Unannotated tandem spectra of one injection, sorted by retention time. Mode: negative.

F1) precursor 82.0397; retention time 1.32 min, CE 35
{"data": [[64.018,0.06],[65.997,0.09],[66.009,0.11],[66.958,0.36],[82.040,1.00]]}

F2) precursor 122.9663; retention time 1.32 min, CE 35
{"data": [[56.995,0.35],[58.029,0.22],[59.984,0.12],[64.018,0.11],[81.045,1.00],[82.029,0.32],[82.953,0.11],[95.012,0.06],[96.044,0.08]]}

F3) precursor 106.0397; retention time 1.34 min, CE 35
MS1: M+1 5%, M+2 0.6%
{"data": [[59.995,0.04],[64.018,0.10],[65.013,0.12],[79.029,0.01],[106.040,1.00]]}

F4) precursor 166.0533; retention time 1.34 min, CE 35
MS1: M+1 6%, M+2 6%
{"data": [[79.956,0.47],[80.964,0.04],[166.053,1.00]]}

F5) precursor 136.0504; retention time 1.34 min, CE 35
{"data": [[65.997,0.20],[67.029,0.23],[67.886,0.14],[94.040,0.22],[96.032,0.27],[106.040,0.24],[109.040,0.36],[118.040,0.42],[136.050,1.00]]}

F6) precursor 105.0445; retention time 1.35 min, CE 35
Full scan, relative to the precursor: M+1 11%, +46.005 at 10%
{"data": [[59.995,0.04],[64.018,0.29],[65.013,0.08],[78.034,0.03],[78.891,0.01],[105.045,1.00]]}

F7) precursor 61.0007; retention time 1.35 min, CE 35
{"data": [[60.992,1.00]]}

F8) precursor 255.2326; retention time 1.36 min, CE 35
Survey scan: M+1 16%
{"data": [[255.071,0.01],[255.233,1.00]]}

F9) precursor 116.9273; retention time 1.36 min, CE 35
{"data": [[90.008,0.01],[99.925,0.20],[116.927,1.00]]}

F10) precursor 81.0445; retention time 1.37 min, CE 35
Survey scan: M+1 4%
{"data": [[64.018,0.05],[65.013,0.22],[81.045,1.00]]}

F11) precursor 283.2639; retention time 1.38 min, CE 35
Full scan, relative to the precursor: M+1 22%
{"data": [[283.100,0.01],[283.193,0.01],[283.264,1.00]]}

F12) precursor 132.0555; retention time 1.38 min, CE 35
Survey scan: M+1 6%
{"data": [[64.018,0.10],[65.013,0.17],[67.029,0.70],[72.082,0.04],[77.013,0.08],[81.045,0.22],[91.029,1.00],[93.000,0.10],[105.045,0.32],[106.040,0.10],[112.053,0.04],[132.056,0.95]]}

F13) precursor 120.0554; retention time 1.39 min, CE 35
{"data": [[65.013,0.02],[65.997,0.02],[79.029,0.05],[105.032,0.03],[120.056,1.00]]}

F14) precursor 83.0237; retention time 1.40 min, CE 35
{"data": [[66.958,0.93],[83.024,1.00]]}

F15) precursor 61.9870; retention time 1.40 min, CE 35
{"data": [[61.987,1.00],[61.995,0.25]]}

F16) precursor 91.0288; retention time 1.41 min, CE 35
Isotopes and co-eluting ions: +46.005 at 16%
{"data": [[50.002,0.23],[59.013,0.02],[59.966,0.02],[64.005,0.01],[64.018,0.06],[65.013,0.03],[66.053,0.01],[74.990,0.15],[75.961,0.03],[91.029,1.00]]}

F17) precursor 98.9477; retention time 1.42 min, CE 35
{"data": [[82.953,0.02],[98.948,1.00]]}

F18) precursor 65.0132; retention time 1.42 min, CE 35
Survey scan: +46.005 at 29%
{"data": [[63.961,0.01],[64.005,0.02],[64.969,0.01],[65.013,1.00]]}

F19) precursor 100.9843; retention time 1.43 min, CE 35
{"data": [[56.995,1.00],[58.029,0.39],[60.992,0.66],[74.992,0.32],[84.950,0.24]]}

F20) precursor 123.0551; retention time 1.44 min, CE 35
{"data": [[56.995,0.23],[58.029,0.10],[59.984,0.07],[64.018,0.10],[65.013,0.11],[79.029,0.06],[81.045,1.00],[82.029,0.34],[82.040,0.07],[82.953,0.07],[96.045,0.06],[103.023,0.06],[123.055,0.64]]}

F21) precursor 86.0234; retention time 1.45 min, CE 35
{"data": [[64.064,0.10],[76.058,0.11],[79.106,0.10],[86.023,1.00]]}

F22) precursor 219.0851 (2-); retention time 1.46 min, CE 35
{"data": [[59.013,0.05],[71.049,0.03],[79.956,0.45],[80.964,0.05],[96.959,1.00],[97.028,0.27],[175.112,0.04],[176.986,0.31],[219.086,0.06]]}

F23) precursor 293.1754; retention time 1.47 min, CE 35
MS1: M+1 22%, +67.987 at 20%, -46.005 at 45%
{"data": [[71.013,0.06],[96.959,0.09],[192.115,0.03],[193.159,0.03],[220.146,0.39],[221.154,1.00],[236.105,0.80],[293.177,0.27]]}

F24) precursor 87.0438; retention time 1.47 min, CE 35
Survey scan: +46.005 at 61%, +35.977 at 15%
{"data": [[57.956,0.04],[62.963,0.04],[87.044,1.00]]}

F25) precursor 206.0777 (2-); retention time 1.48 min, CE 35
{"data": [[71.049,0.03],[79.956,0.62],[80.964,0.05],[95.951,0.04],[96.959,1.00],[97.028,0.35],[148.990,0.03],[166.053,0.24],[176.986,0.35],[206.078,0.05],[215.545,0.06]]}

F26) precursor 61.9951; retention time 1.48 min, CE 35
{"data": [[61.987,1.00],[61.995,0.26]]}

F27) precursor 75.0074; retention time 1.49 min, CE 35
{"data": [[57.705,0.04],[57.992,0.05],[59.906,0.04],[59.966,0.19],[63.733,0.03],[63.747,0.04],[66.372,0.04],[66.454,0.04],[69.291,0.04],[75.007,1.00]]}

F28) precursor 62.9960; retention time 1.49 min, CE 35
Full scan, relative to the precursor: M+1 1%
{"data": [[60.992,0.01],[62.996,1.00]]}

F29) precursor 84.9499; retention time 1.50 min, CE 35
{"data": [[68.955,0.05],[84.950,1.00]]}

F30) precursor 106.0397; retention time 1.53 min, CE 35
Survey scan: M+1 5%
{"data": [[59.995,0.05],[64.018,0.11],[65.013,0.14],[67.885,0.01],[68.989,0.01],[79.029,0.01],[91.057,0.01],[106.040,1.00]]}

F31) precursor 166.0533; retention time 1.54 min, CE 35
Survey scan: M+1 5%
{"data": [[79.956,0.48],[80.964,0.04],[166.053,1.00]]}

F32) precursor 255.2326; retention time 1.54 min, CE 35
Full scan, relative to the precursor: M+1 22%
{"data": [[255.069,0.01],[255.233,1.00]]}

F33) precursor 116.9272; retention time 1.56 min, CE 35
{"data": [[90.008,0.01],[99.925,0.21],[116.927,1.00]]}

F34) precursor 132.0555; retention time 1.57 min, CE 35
{"data": [[53.073,0.04],[64.018,0.08],[65.013,0.21],[67.029,0.83],[68.914,0.05],[71.992,0.05],[77.013,0.05],[81.045,0.22],[91.029,1.00],[93.000,0.05],[105.045,0.40],[107.850,0.05],[132.056,0.91]]}

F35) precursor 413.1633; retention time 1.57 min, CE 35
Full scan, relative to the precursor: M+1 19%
{"data": [[79.956,0.13],[96.959,1.00],[97.028,0.09],[176.986,0.09],[413.164,0.53]]}

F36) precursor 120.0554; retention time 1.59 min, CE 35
{"data": [[65.013,0.03],[65.997,0.02],[79.029,0.05],[79.956,0.02],[105.032,0.02],[120.056,1.00]]}

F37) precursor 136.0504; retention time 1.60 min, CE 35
{"data": [[58.965,0.19],[60.055,0.19],[63.961,0.32],[64.018,0.23],[67.029,0.28],[68.942,0.23],[70.919,0.21],[77.013,0.29],[94.040,0.41],[96.032,0.52],[106.040,0.30],[109.040,0.26],[118.040,0.61],[136.051,1.00]]}

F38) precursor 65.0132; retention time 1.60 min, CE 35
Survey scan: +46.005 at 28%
{"data": [[64.005,0.02],[64.969,0.01],[65.013,1.00]]}

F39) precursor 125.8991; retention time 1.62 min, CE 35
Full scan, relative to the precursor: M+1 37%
{"data": [[55.929,0.04],[71.974,0.04],[125.899,1.00]]}

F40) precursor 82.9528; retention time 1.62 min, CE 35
{"data": [[66.958,0.06],[82.953,1.00]]}

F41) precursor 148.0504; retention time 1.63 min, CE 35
{"data": [[60.919,0.10],[65.013,0.31],[66.929,0.11],[68.899,0.15],[92.049,0.46],[106.040,0.24],[136.965,0.11],[146.096,0.53],[148.051,1.00]]}

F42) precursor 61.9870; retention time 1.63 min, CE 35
{"data": [[61.987,1.00],[61.995,0.27]]}

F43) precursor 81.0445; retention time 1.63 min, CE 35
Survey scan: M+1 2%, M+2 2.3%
{"data": [[64.018,0.05],[65.013,0.19],[81.045,1.00]]}

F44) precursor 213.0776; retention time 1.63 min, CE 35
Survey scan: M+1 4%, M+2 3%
{"data": [[63.961,0.10],[64.969,0.22],[65.968,0.02],[66.965,0.01],[92.049,0.03],[93.053,0.03],[136.043,0.03],[137.046,0.02],[141.000,0.03],[142.004,0.05],[146.097,0.01],[147.100,0.07],[148.112,0.02],[149.115,0.11],[156.012,0.01],[157.015,0.02],[213.078,1.00]]}

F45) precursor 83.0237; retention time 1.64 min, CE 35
{"data": [[66.958,0.94],[83.024,1.00]]}

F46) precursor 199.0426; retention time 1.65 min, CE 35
{"data": [[57.033,0.02],[73.028,0.01],[79.956,0.02],[83.049,0.01],[85.028,0.06],[90.987,0.01],[96.959,0.01],[97.028,0.03],[101.011,0.01],[127.112,0.01],[135.044,0.01],[135.081,0.01],[137.096,0.02],[153.055,0.02],[155.107,0.18],[183.012,0.03],[184.019,0.08],[199.043,1.00]]}

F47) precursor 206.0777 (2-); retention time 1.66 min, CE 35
{"data": [[71.049,0.03],[79.956,0.59],[80.964,0.06],[95.951,0.04],[96.959,1.00],[97.028,0.34],[166.053,0.09],[176.985,0.36],[206.078,0.06]]}

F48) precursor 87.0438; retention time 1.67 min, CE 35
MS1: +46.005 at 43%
{"data": [[71.024,0.03],[72.086,0.04],[72.097,0.04],[87.044,1.00]]}

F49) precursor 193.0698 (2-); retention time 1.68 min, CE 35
{"data": [[59.013,0.06],[65.038,0.04],[71.049,0.04],[79.956,0.67],[80.964,0.08],[83.049,0.05],[84.950,0.08],[95.049,0.04],[95.951,0.08],[96.959,1.00],[97.028,0.32],[121.028,0.03],[121.065,0.05],[149.024,0.05],[149.060,0.09],[149.096,0.11],[176.986,0.28],[193.070,0.04]]}

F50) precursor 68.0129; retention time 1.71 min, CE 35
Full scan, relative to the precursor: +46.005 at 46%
{"data": [[50.002,0.34],[65.997,0.04],[68.013,1.00]]}

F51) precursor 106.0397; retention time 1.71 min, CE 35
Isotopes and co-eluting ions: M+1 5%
{"data": [[59.995,0.04],[64.018,0.12],[65.013,0.14],[79.029,0.01],[106.040,1.00]]}

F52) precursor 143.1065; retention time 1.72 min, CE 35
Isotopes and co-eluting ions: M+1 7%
{"data": [[68.905,0.02],[70.065,0.02],[83.049,0.02],[92.044,0.02],[99.925,0.15],[143.107,1.00]]}

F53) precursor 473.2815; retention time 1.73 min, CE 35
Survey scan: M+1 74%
{"data": [[52.068,0.01],[61.987,0.01],[74.887,0.01],[82.953,0.01],[96.959,0.01],[118.846,0.01],[205.159,0.06],[240.256,0.01],[294.230,0.01],[308.692,0.01],[377.784,0.01],[457.251,0.04],[473.282,1.00]]}

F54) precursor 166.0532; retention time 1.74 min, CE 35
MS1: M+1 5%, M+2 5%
{"data": [[79.956,0.48],[80.964,0.04],[166.053,1.00]]}

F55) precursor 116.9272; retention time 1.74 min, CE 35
{"data": [[90.008,0.01],[99.925,0.20],[116.927,1.00]]}

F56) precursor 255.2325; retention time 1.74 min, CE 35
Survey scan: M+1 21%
{"data": [[255.068,0.01],[255.087,0.01],[255.233,1.00]]}

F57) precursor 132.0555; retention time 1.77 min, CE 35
{"data": [[50.002,0.05],[53.922,0.04],[64.018,0.05],[65.013,0.17],[67.029,0.70],[68.975,0.04],[72.051,0.04],[77.013,0.08],[81.045,0.25],[81.047,0.04],[86.046,0.03],[90.016,0.05],[91.029,1.00],[105.045,0.32],[132.056,0.98]]}

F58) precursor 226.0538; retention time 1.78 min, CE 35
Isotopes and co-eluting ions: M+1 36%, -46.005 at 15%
{"data": [[57.033,0.92],[61.987,0.05],[68.997,0.04],[72.043,0.04],[79.956,0.06],[92.049,0.06],[96.959,0.05],[123.044,0.07],[141.001,0.35],[156.012,1.00],[181.875,0.04],[182.126,0.06],[185.059,0.04],[198.186,0.05],[208.106,0.04],[208.170,0.08],[209.154,0.04],[226.054,0.75]]}

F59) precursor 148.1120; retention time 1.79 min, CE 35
{"data": [[65.013,0.31],[66.042,0.23],[67.029,0.21],[82.040,0.30],[92.049,0.65],[106.040,0.95],[106.086,0.24],[122.031,0.30],[145.018,0.26],[146.097,0.78],[148.112,1.00]]}

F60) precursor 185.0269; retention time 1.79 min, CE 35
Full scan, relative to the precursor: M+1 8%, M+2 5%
{"data": [[79.956,0.06],[121.065,0.06],[170.003,0.08],[185.027,1.00]]}

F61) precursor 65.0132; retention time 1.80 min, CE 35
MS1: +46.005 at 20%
{"data": [[64.005,0.02],[64.969,0.01],[65.013,1.00]]}

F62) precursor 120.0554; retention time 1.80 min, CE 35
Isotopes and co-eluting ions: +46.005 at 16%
{"data": [[60.050,0.01],[65.013,0.03],[66.045,0.01],[79.029,0.04],[79.956,0.02],[86.992,0.01],[93.044,0.01],[120.056,1.00]]}

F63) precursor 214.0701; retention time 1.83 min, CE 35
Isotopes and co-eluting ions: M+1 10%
{"data": [[63.961,0.01],[64.969,0.03],[65.957,0.11],[66.965,0.22],[79.956,0.03],[92.049,0.06],[96.959,0.01],[136.023,0.01],[138.038,0.04],[142.996,0.09],[146.096,0.09],[148.112,0.13],[150.119,0.02],[158.007,0.04],[214.070,1.00]]}

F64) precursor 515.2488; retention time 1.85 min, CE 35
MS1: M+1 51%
{"data": [[59.013,0.23],[61.987,0.20],[82.953,0.10],[83.049,0.11],[89.023,0.17],[101.023,0.30],[109.065,0.12],[113.023,0.12],[161.045,0.13],[167.107,0.21],[185.027,0.13],[195.102,0.13],[209.117,0.11],[217.159,0.17],[253.093,0.78],[261.149,0.42],[279.160,1.00],[515.249,0.13]]}

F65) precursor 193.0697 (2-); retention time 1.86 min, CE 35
{"data": [[71.049,0.05],[79.956,0.67],[80.964,0.06],[95.951,0.10],[96.959,1.00],[97.028,0.32],[97.065,0.03],[149.024,0.03],[149.096,0.05],[176.986,0.31],[193.070,0.05]]}

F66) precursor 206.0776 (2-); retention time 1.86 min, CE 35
{"data": [[71.049,0.03],[79.956,0.66],[80.964,0.07],[95.951,0.05],[96.959,1.00],[97.028,0.29],[143.049,0.12],[166.053,0.28],[176.985,0.33],[206.078,0.04]]}

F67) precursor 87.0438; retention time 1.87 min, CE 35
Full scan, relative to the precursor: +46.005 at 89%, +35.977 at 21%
{"data": [[60.944,0.04],[62.059,0.04],[72.037,0.04],[80.938,0.05],[87.044,1.00]]}

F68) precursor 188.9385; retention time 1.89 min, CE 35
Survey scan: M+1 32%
{"data": [[56.995,0.54],[59.012,0.03],[59.984,0.08],[71.961,0.03],[79.956,0.06],[82.040,0.04],[82.953,1.00],[83.049,0.05],[85.008,0.03],[103.058,0.04],[105.014,0.05],[106.040,0.06],[145.065,0.05],[147.067,0.09],[161.096,0.06],[162.067,0.04],[168.977,0.04],[188.939,0.61]]}

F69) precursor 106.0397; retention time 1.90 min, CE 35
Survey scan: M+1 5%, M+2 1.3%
{"data": [[59.995,0.03],[64.018,0.11],[65.013,0.16],[72.911,0.01],[73.046,0.01],[75.899,0.01],[75.922,0.01],[79.029,0.01],[106.040,1.00]]}

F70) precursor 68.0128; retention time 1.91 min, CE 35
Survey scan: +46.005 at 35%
{"data": [[50.002,0.34],[65.997,0.04],[68.013,1.00]]}

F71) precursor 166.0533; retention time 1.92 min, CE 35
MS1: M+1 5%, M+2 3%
{"data": [[79.956,0.48],[80.964,0.03],[166.053,1.00]]}

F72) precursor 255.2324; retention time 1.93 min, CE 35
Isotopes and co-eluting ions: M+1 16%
{"data": [[112.075,0.01],[255.233,1.00]]}

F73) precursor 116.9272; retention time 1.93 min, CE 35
{"data": [[57.033,0.01],[90.008,0.02],[99.925,0.20],[116.927,1.00]]}

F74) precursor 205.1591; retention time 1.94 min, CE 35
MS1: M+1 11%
{"data": [[56.995,0.02],[59.013,0.01],[59.984,0.01],[79.956,0.03],[96.959,0.04],[97.028,0.01],[107.035,0.01],[133.065,0.01],[161.024,0.01],[161.060,0.01],[161.096,0.01],[166.054,0.02],[176.986,0.01],[189.128,0.01],[205.159,1.00]]}

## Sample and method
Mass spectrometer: Q Exactive
Sample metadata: method: HILIC negative mode DDA; time: 96 hours; treatment: 13C7,15N-labelled homarine; material: marine particulate matter on filter; dose: 90 nM; latitude and longitude as deposited: 48.15 N, 123.01 W; setting: Puget Sound seawater, 8 m depth, summer
Project: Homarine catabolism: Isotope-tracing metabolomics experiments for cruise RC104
